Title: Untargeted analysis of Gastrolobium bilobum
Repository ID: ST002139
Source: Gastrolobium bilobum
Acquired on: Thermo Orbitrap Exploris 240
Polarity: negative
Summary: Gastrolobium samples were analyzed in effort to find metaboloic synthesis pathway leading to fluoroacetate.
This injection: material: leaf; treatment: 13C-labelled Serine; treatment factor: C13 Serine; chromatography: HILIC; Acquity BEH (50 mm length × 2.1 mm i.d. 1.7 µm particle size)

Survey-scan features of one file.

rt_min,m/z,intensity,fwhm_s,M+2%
1.57,184.9843,4.9e4,10,-
1.57,267.0735,3.2e5,1,-
1.57,174.8649,9.3e4,3,-
1.57,335.0610,5.8e4,1,-
1.57,339.8383,5.1e5,9,-
1.57,212.0412,5.5e4,1,-
1.58,469.1119,6.2e4,1,-
1.58,192.9000,5.8e4,3,-
1.58,479.1401,5.7e4,1,-
1.58,230.7663,5.3e4,6,-
1.58,182.8966,1.3e5,8,-
1.58,126.8810,1.1e5,8,-
1.58,231.9435,1.0e5,1,-
1.58,143.8652,8.7e4,7,-
1.58,202.9289,6.9e4,5,-
1.58,342.8773,6.6e4,4,-
1.58,341.8353,2.1e5,8,-
1.58,161.0092,1.1e5,1,-
1.58,163.9857,5.8e4,3,-
1.58,238.8583,5.6e4,5,-
1.58,307.8560,5.4e4,6,-
1.59,431.1195,5.8e4,1,-
1.59,404.8462,5.3e4,5,-
1.59,225.8973,5.1e4,7,-
1.59,251.0203,4.9e4,1,-
1.59,239.9030,7.1e4,5,-
1.59,150.0423,6.7e4,1,-
1.59,342.8361,5.3e4,6,-
1.59,147.0663,1.1e5,3,-
1.59,275.0773,8.0e4,1,-
1.59,197.9631,5.5e4,4,-
1.60,180.8996,3.4e5,8,-
1.60,389.1819,1.6e5,1,-
1.60,280.0463,1.3e5,1,-
1.60,472.8334,6.5e4,4,-
1.60,563.1613,5.4e4,1,-
1.60,187.8563,5.1e4,1,-
1.60,224.8035,1.3e5,7,-
1.60,438.1252,5.4e4,1,-
1.60,125.8999,5.0e4,3,-
1.61,340.8371,1.6e5,7,-
1.61,242.0518,1.9e5,3,-
1.61,142.9818,1.1e5,5,-
1.61,186.9341,1.1e5,3,-
1.61,179.0561,7.4e4,4,-
1.61,161.0455,7.0e4,8,-
1.61,204.0854,6.6e4,4,-
1.61,236.9528,6.3e4,2,-
1.61,168.9810,5.9e4,1,-
1.61,176.8259,5.1e4,3,-
1.61,301.8630,5.0e4,1,-
1.61,266.0895,4.5e5,1,-
1.61,239.0773,2.5e5,28,-
1.61,335.8911,1.8e5,7,-
1.61,334.0771,1.3e5,1,-
1.61,302.0664,1.1e5,1,-
1.61,293.0491,8.6e4,2,-
1.61,274.8906,5.1e4,2,-
1.61,217.0298,1.7e5,3,-
1.61,153.0305,6.1e4,2,-
1.61,195.8553,5.4e4,5,-
1.62,326.9033,1.4e5,6,-
1.62,187.0193,1.3e5,5,-
1.62,285.9085,1.2e5,8,-
1.62,146.9660,2.8e5,7,-
1.62,138.8601,2.0e5,9,-
1.62,151.0612,1.7e5,1,-
1.62,214.0568,1.6e5,1,-
1.62,68.9958,1.3e5,5,-
1.62,265.0541,1.1e5,1,-
1.62,189.9316,6.9e4,3,-
1.62,250.0721,5.8e5,1,-
1.62,215.0328,4.2e5,4,-
1.62,233.9298,4.1e5,8,-
1.62,118.9925,2.3e5,14,-
1.62,245.9842,1.6e5,7,-
1.62,325.8622,1.2e5,5,-
1.62,318.9798,9.9e4,8,-
1.62,316.8746,7.7e4,2,-
1.62,149.0455,6.9e4,3,-
1.62,116.9286,3.2e5,5,-
1.62,233.9361,3.2e5,5,-
1.62,197.0666,2.5e5,2,-
1.62,273.8911,1.4e5,4,-
1.62,248.9218,1.3e5,5,-
1.62,144.9774,1.2e5,4,-
1.62,330.0467,1.2e5,2,-
1.62,185.9474,1.1e5,1,-
1.62,175.9418,9.3e4,1,-
1.62,471.1095,8.8e4,1,-
1.62,145.9236,8.6e4,3,-
1.62,210.9691,6.6e4,3,-
1.62,143.9520,6.3e4,3,-
1.62,129.9758,5.9e4,6,-
1.62,80.0016,5.7e4,1,-
1.62,214.9964,5.6e4,2,-
1.63,258.9159,3.3e5,7,-
1.63,172.8302,2.6e5,6,-
1.63,469.1118,2.0e5,1,-
1.63,496.1310,1.9e5,1,-
1.63,479.1405,1.6e5,1,-
1.63,299.9192,1.5e5,5,-
1.63,394.8905,7.0e4,1,-
1.63,188.9416,2.0e5,1,-
1.63,493.1564,1.6e5,1,-
1.63,483.1272,1.5e5,1,-
1.63,269.0544,9.1e4,1,-
1.63,510.1460,8.4e4,1,-
1.63,234.8322,7.9e4,2,-
1.63,180.9730,5.9e4,6,-
1.63,142.9445,5.0e4,4,-
1.63,194.9058,4.1e5,3,-
1.63,168.8363,2.7e5,6,-
1.63,177.9032,1.3e5,4,-
1.63,174.8287,1.3e5,3,-
1.63,249.9423,1.2e5,5,-
1.63,208.9346,1.2e5,2,-
1.63,223.9085,1.2e5,2,-
1.63,195.9058,8.7e4,2,-
1.63,248.9598,7.6e4,3,-
1.63,230.9406,5.2e4,2,-
1.63,234.8721,4.8e4,2,-
1.63,144.9235,5.9e5,3,-
1.63,100.9336,5.5e5,4,-
1.63,273.0747,3.7e5,1,-
1.63,185.0222,3.6e5,5,-
1.63,212.9792,1.1e5,13,-
1.63,275.0718,1.1e5,1,-
1.63,195.0510,1.1e5,4,-
1.63,300.0936,7.5e4,1,-
1.63,240.8708,6.7e4,4,-
1.63,240.8553,5.6e4,3,-
1.64,170.8332,5.2e5,5,-
1.64,283.1034,1.8e5,1,-
1.64,190.0217,1.7e5,1,-
1.64,101.9337,8.7e4,2,-
1.64,98.9719,8.4e4,4,-
1.64,255.9267,7.8e4,2,-
1.64,126.9050,7.1e4,7,-
1.64,190.8883,5.5e4,4,-
1.64,171.8315,5.9e5,2,-
1.64,129.9364,1.5e5,6,-
1.64,173.8287,1.4e5,1,-
1.64,275.8797,1.3e5,2,-
1.64,127.0262,1.3e5,1,-
1.64,359.8770,1.2e5,1,-
1.64,321.9037,1.2e5,1,-
1.64,248.8871,1.0e5,7,-
1.64,190.8586,7.7e4,6,-
1.64,213.8798,6.0e5,1,-
1.64,170.8708,5.4e5,8,-
1.64,319.8265,2.1e5,1,-
1.64,215.8767,1.9e5,1,-
1.64,357.8803,1.7e5,1,-
1.64,102.9568,1.4e5,4,-
1.64,128.9596,9.7e4,5,-
1.64,112.9993,6.3e4,6,-
1.64,317.8302,5.0e5,1,-
1.64,215.1400,3.2e5,1,-
1.64,269.8444,1.5e5,1,-
1.64,192.9001,1.4e5,1,-
1.64,295.8738,1.3e5,1,-
1.64,190.8425,6.7e4,5,-
1.65,257.9154,1.7e5,0,-
1.65,223.8392,1.7e5,1,-
1.65,303.8599,1.4e5,0,-
1.65,119.9076,1.2e5,1,-
1.65,184.8685,4.1e5,1,-
1.65,183.8346,4.1e5,1,-
1.65,440.6607,3.4e5,1,-
1.65,127.8703,2.4e5,1,-
1.65,221.9029,5.7e5,2,-
1.65,93.0079,5.7e5,19,-
1.65,163.8469,5.5e5,1,-
1.65,161.8499,5.3e5,1,-
1.65,413.6502,4.5e5,1,-
1.65,125.8732,3.1e5,2,-
1.65,211.8309,3.0e5,1,-
1.65,223.9000,2.6e5,1,-
1.66,94.9251,5.4e5,1,-
1.66,70.9461,2.8e5,1,-
1.66,227.0601,5.5e5,2,-
1.66,287.8112,2.7e5,1,-
1.66,140.9759,3.6e5,1,-
1.66,142.9729,2.6e5,1,-
1.66,162.8354,2.1e5,1,-
1.67,254.8264,3.4e5,1,-
1.67,136.8918,3.3e5,1,-
1.67,119.9076,2.3e5,1,-
1.67,151.8742,5.7e5,1,-
1.67,170.8481,4.2e5,1,-
1.67,233.8538,3.5e5,1,-
1.67,227.0542,5.9e5,1,-
1.67,222.8507,4.1e5,1,-
1.67,223.8396,4.0e5,1,-
1.67,335.7965,3.0e5,1,-
1.67,120.0316,2.5e5,3,-
1.67,220.8537,4.9e5,1,-
1.67,191.8166,4.8e5,1,-
1.67,177.8368,3.8e5,1,-
1.68,110.8990,6.0e5,1,-
1.68,215.8685,3.2e5,1,-
1.68,134.8652,5.0e5,2,-
1.68,100.9336,4.9e5,2,-
1.68,118.9308,3.1e5,1,-
1.68,90.9996,4.3e5,1,-
1.68,286.8533,1.7e5,1,-
1.69,287.0440,2.4e5,1,-
1.69,843.6296,6.3e4,2,-
1.70,266.9500,5.7e4,1,-
1.70,758.6701,5.6e4,1,-
1.70,550.7648,2.0e5,2,-
1.70,632.7279,1.4e5,2,-
1.70,634.7255,9.0e4,2,-
1.70,717.6881,4.9e4,1,-
1.70,548.7665,4.2e5,2,-
1.70,759.6683,1.2e5,1,-
1.70,801.6501,7.3e4,1,-
1.70,248.0330,7.3e4,1,-
1.71,800.6493,6.8e4,1,-
1.71,466.8030,2.3e5,2,-
1.71,716.6889,7.9e4,2,-
1.72,479.1408,1.7e5,1,-
1.72,98.9068,1.1e5,1,-
1.72,532.7924,8.2e4,1,-
1.72,454.7759,8.1e4,1,-
1.72,429.1766,8.0e4,1,-
1.72,223.7984,7.3e4,1,-
1.72,538.7376,5.4e4,1,-
1.72,221.8006,5.4e4,1,-
1.72,370.8149,1.3e5,1,-
1.72,448.8313,1.2e5,2,-
1.72,242.0783,1.2e5,1,-
1.72,286.8535,1.5e5,1,-
1.72,288.0838,1.5e5,1,-
1.72,372.8125,8.2e4,1,-
1.72,288.8511,8.1e4,1,-
1.73,364.8697,1.9e5,4,-
1.73,462.1649,1.8e5,1,-
1.73,68.0016,1.0e5,3,-
1.73,61.9884,5.4e5,2,-
1.73,195.0510,2.3e5,4,-
1.73,149.0456,1.4e5,5,-
1.73,270.8797,8.5e4,3,-
1.73,446.1912,8.0e4,1,-
1.73,442.8127,7.9e4,1,-
1.73,354.8410,7.1e4,2,-
1.73,438.8023,5.0e4,1,-
1.73,182.9780,5.6e4,4,-
1.73,235.9261,2.5e5,14,-
1.73,358.8512,1.0e5,4,-
1.73,192.9288,6.0e4,5,-
1.74,280.9084,2.5e5,5,-
1.74,170.8709,1.3e5,4,-
1.74,204.0302,4.8e5,1,-
1.74,203.0224,2.1e5,1,-
1.74,66.0098,9.8e4,1,-
1.74,272.0180,5.5e4,1,-
1.74,93.0079,4.7e5,1,-
1.74,249.0954,1.4e5,1,-
1.74,172.8679,8.1e4,3,-
1.74,182.8967,5.4e4,5,-
1.74,89.0244,5.1e5,4,-
1.74,272.0646,1.7e5,1,-
1.74,218.0306,1.6e5,1,-
1.74,239.0666,1.2e5,1,-
1.74,162.8391,1.1e5,3,-
1.74,160.8421,9.6e4,2,-
1.74,156.0667,7.9e4,1,-
1.74,547.1667,7.0e4,1,-
1.74,213.8799,4.9e4,2,-
1.75,243.0623,6.0e5,1,-
1.75,233.0779,5.8e5,1,-
1.75,269.0546,4.6e5,1,-
1.75,100.9336,4.5e5,6,-
1.75,133.0506,3.8e5,1,-
1.75,270.0580,3.0e5,1,-
1.75,234.0813,3.0e5,1,-
1.75,235.0846,2.1e5,1,-
1.75,236.0880,2.0e5,1,-
1.75,271.0517,1.8e5,1,-
1.75,271.0613,1.7e5,1,-
1.75,226.9963,1.3e5,1,-
1.75,165.0226,9.8e4,3,-
1.75,272.0551,9.6e4,1,-
1.75,299.0837,8.5e4,1,-
1.75,187.0193,7.7e4,5,-
1.75,297.0770,7.5e4,1,-
1.75,347.0710,7.5e4,1,-
1.75,282.0934,7.3e4,1,-
1.75,201.0381,5.6e4,2,-
1.75,298.0804,5.5e4,1,-
1.75,143.0463,5.4e4,1,-
1.75,317.0208,5.4e4,1,-
1.75,273.0585,5.0e4,1,-
1.75,144.9235,4.4e5,6,-
1.75,421.1353,1.6e5,1,-
1.75,187.0379,1.6e5,1,-
1.75,296.0737,1.3e5,1,-
1.75,279.0834,1.3e5,1,-
1.75,280.0868,9.8e4,1,-
1.75,338.8670,7.4e4,4,-
1.75,276.0175,6.7e4,1,-
1.75,274.0616,6.5e4,1,-
1.75,281.0901,6.4e4,1,-
1.75,233.9362,5.1e4,1,-
1.75,197.0667,2.1e5,1,-
1.75,185.0222,1.9e5,5,-
1.75,411.1061,1.0e5,1,-
1.75,68.0016,8.0e4,1,-
1.75,145.9236,7.4e4,4,-
1.75,189.0350,5.5e4,1,-
1.75,151.0612,1.0e5,1,-
1.75,227.0584,6.8e4,2,-
1.75,136.9099,4.9e4,3,-
1.76,274.8900,8.0e4,5,-
1.76,327.1086,5.9e4,1,-
1.76,315.8931,5.2e4,6,-
1.76,93.0079,4.5e5,2,-
1.76,371.0984,1.1e5,1,-
1.76,322.8931,5.8e4,5,-
1.77,196.9470,1.4e5,5,-
1.77,180.8996,1.4e5,10,-
1.77,157.8720,1.2e5,2,-
1.77,426.8386,1.1e5,4,-
1.77,310.1145,7.5e4,1,-
1.77,341.0878,1.6e5,1,-
1.77,89.0244,5.0e5,2,-
1.77,348.8959,2.0e5,4,-
1.77,432.8572,9.5e4,4,-
1.77,282.9065,5.5e4,3,-
1.78,102.9568,2.1e5,5,-
1.78,342.8774,1.6e5,5,-
1.78,296.9815,9.3e4,10,-
1.78,264.9345,2.9e5,10,-
1.78,416.8833,1.2e5,4,-
1.78,254.9057,8.7e4,4,-
1.78,93.0079,4.9e5,2,-
1.78,366.0460,7.2e4,1,-
1.78,196.9943,6.8e4,5,-
1.78,184.9159,5.1e4,6,-
1.79,282.0844,4.6e5,1,-
1.79,161.0456,1.9e5,1,-
1.79,350.0719,1.4e5,1,-
1.79,434.0329,6.3e4,1,-
1.79,318.0612,5.8e4,1,-
1.79,187.9418,3.4e5,1,-
1.79,276.0176,1.1e5,1,-
1.79,329.0880,8.2e4,1,-
1.79,317.0209,6.7e4,1,-
1.79,145.0507,5.5e4,1,-
1.79,142.9818,2.5e5,5,-
1.79,229.9372,1.5e5,1,-
1.79,356.0987,1.4e5,1,-
1.79,325.1076,8.8e4,1,-
1.79,418.0593,5.4e4,1,-
1.79,68.9957,1.4e5,1,-
1.79,187.0976,1.1e5,2,-
1.79,160.0616,8.8e4,2,-
1.80,151.0612,3.6e5,1,-
1.80,410.8648,1.5e5,9,-
1.80,189.0349,1.4e5,1,-
1.80,265.0541,1.1e5,1,-
1.80,119.9470,5.5e4,5,-
1.80,112.0153,5.5e4,7,-
1.80,80.0016,5.2e4,3,-
1.80,197.0667,4.6e5,1,-
1.80,187.0379,3.9e5,1,-
1.80,116.9285,2.4e5,11,-
1.80,208.9346,2.3e5,6,-
1.80,389.1121,1.2e5,1,-
1.80,101.9338,7.6e4,6,-
1.80,245.9842,6.6e4,3,-
1.80,484.8709,6.2e4,3,-
1.80,371.0981,5.9e4,1,-
1.80,84.9907,5.0e4,6,-
1.80,195.9058,4.9e4,5,-
1.80,194.9058,2.1e5,6,-
1.80,210.9314,1.4e5,4,-
1.80,104.9538,7.3e4,5,-
1.81,443.1197,1.9e5,1,-
1.81,478.8523,7.4e4,2,-
1.81,235.9536,6.3e4,5,-
1.81,119.0350,3.7e5,2,-
1.81,310.1146,7.4e4,2,-
1.81,248.8871,5.3e4,3,-
1.81,533.1512,4.7e5,1,-
1.81,523.1223,2.2e5,1,41
1.81,384.0724,1.5e5,1,-
1.81,101.0244,1.1e5,2,-
1.81,335.8910,7.8e4,5,-
1.81,601.1391,6.6e4,1,-
1.81,487.1457,5.2e4,1,-
1.81,241.0467,2.5e5,2,-
1.81,550.1416,9.7e4,1,-
1.81,182.9780,6.0e4,2,-
1.82,393.1151,6.4e4,1,-
1.82,435.0910,2.6e5,1,-
1.82,330.1196,2.4e5,1,-
1.82,366.0963,7.9e4,1,-
